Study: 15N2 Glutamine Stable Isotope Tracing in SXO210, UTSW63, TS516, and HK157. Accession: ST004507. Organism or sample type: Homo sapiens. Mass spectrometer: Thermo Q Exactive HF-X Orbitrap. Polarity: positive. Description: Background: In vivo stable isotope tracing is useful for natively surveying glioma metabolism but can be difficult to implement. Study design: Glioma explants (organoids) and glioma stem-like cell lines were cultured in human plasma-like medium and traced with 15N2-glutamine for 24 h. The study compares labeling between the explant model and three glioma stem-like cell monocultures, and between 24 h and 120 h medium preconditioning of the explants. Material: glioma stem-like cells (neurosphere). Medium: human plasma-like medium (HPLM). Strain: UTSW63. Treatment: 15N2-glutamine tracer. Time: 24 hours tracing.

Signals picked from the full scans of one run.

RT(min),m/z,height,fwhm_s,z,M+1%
10.42,172.096,2.2e4,45,-,-
10.42,123.080,2.2e4,8,-,-
10.42,476.840,2.1e4,11,-,-
10.42,276.195,1.9e4,15,-,-
10.44,316.816,6.4e4,8,-,-
10.44,220.886,4.2e4,8,-,-
10.44,450.992,3.9e4,7,-,-
10.44,432.084,2.9e4,6,-,-
10.44,134.044,2.8e4,22,-,-
10.44,236.860,2.7e4,8,-,-
10.44,404.175,2.0e4,14,-,-
10.44,153.090,1.9e4,6,-,-
10.46,276.961,5.7e4,36,-,-
10.46,262.896,4.5e4,12,-,-
10.46,307.025,3.0e4,16,-,-
10.46,238.852,2.9e4,9,-,-
10.46,206.066,2.6e4,60,-,-
10.46,244.190,2.2e4,16,-,-
10.48,97.064,2.4e4,8,-,-
10.51,442.856,2.4e4,8,-,-
10.51,96.927,2.4e4,27,-,-
10.51,346.980,2.3e4,21,-,-
10.53,396.914,2.4e4,9,-,-
10.53,132.084,2.2e4,11,-,-
10.55,164.929,5.7e4,6,-,-
10.55,166.086,3.2e4,21,-,-
10.55,160.096,2.3e4,50,-,-
10.57,170.128,2.2e5,79,-,-
10.57,172.115,2.3e4,20,-,-
10.57,141.065,2.1e4,54,-,-
10.59,290.883,2.4e4,22,-,-
10.59,518.898,2.1e4,26,-,-
10.59,316.858,1.8e4,26,-,-
10.61,158.012,3.4e4,95,-,-
10.61,143.039,2.5e4,11,-,-
10.61,239.138,2.1e4,8,-,-
10.63,208.934,4.6e4,104,-,-
10.63,151.096,2.8e4,48,-,-
10.63,282.838,2.5e4,18,-,-
10.63,193.133,2.4e4,13,-,-
10.63,253.043,2.4e4,7,-,-
10.63,393.977,2.3e4,11,-,-
10.63,526.811,2.3e4,18,-,-
10.65,116.107,2.3e4,9,-,-
10.65,412.962,2.2e4,12,-,-
10.67,178.035,2.2e4,60,-,-
10.69,420.831,3.0e4,26,-,-
10.69,196.877,2.6e4,20,-,-
10.69,360.864,2.5e4,26,-,-
10.69,364.865,2.2e4,34,-,-
10.69,449.111,2.2e4,13,-,-
10.69,85.051,2.2e4,15,-,-
10.69,118.088,2.1e4,8,-,-
10.71,234.909,3.0e4,27,-,-
10.71,268.131,2.6e4,8,-,-
10.71,144.047,2.6e4,46,-,-
10.71,507.940,2.6e4,7,-,-
10.71,202.068,2.4e4,7,-,-
10.71,381.078,2.3e4,53,-,-
10.73,265.111,1.3e5,42,-,-
10.73,142.947,6.4e4,43,-,-
10.73,544.899,3.4e4,12,-,-
10.73,372.070,2.9e4,40,-,-
10.73,416.859,2.8e4,20,-,-
10.73,412.887,2.3e4,23,-,-
10.73,313.112,2.2e4,13,-,-
10.73,118.110,1.9e4,20,-,-
10.75,207.017,8.8e4,235,-,-
10.75,176.875,5.1e4,26,-,-
10.75,117.065,3.8e4,52,-,-
10.75,216.978,2.6e4,20,-,-
10.77,94.929,1.7e5,251,-,-
10.77,506.943,1.3e5,14,-,-
10.77,506.956,8.4e4,14,-,-
10.77,485.970,6.1e4,14,-,-
10.77,162.899,5.7e4,46,-,-
10.77,528.925,5.2e4,13,-,-
10.77,121.101,3.0e4,23,-,-
10.77,508.939,3.0e4,9,-,-
10.77,470.850,2.8e4,35,-,-
10.77,114.892,2.7e4,54,-,-
10.77,544.912,2.5e4,21,-,-
10.79,484.974,2.3e5,15,-,-
10.79,158.921,5.9e4,29,-,-
10.79,502.000,5.1e4,8,-,-
10.79,195.122,3.0e4,8,-,-
10.79,550.920,2.6e4,11,-,-
10.79,628.379,2.3e4,6,-,-
10.79,566.893,2.2e4,12,-,-
10.79,115.086,2.1e4,33,-,-
10.79,239.105,1.9e4,12,-,-
10.81,528.937,4.3e4,14,-,-
10.81,522.929,3.9e4,14,-,-
10.81,257.037,2.6e4,11,-,-
10.81,177.086,2.5e4,36,-,-
10.81,668.813,2.2e4,18,-,-
10.83,547.969,6.1e4,13,-,-
10.83,169.133,3.4e4,118,-,-
10.83,89.079,3.0e4,16,-,-
10.83,124.058,2.9e4,21,-,-
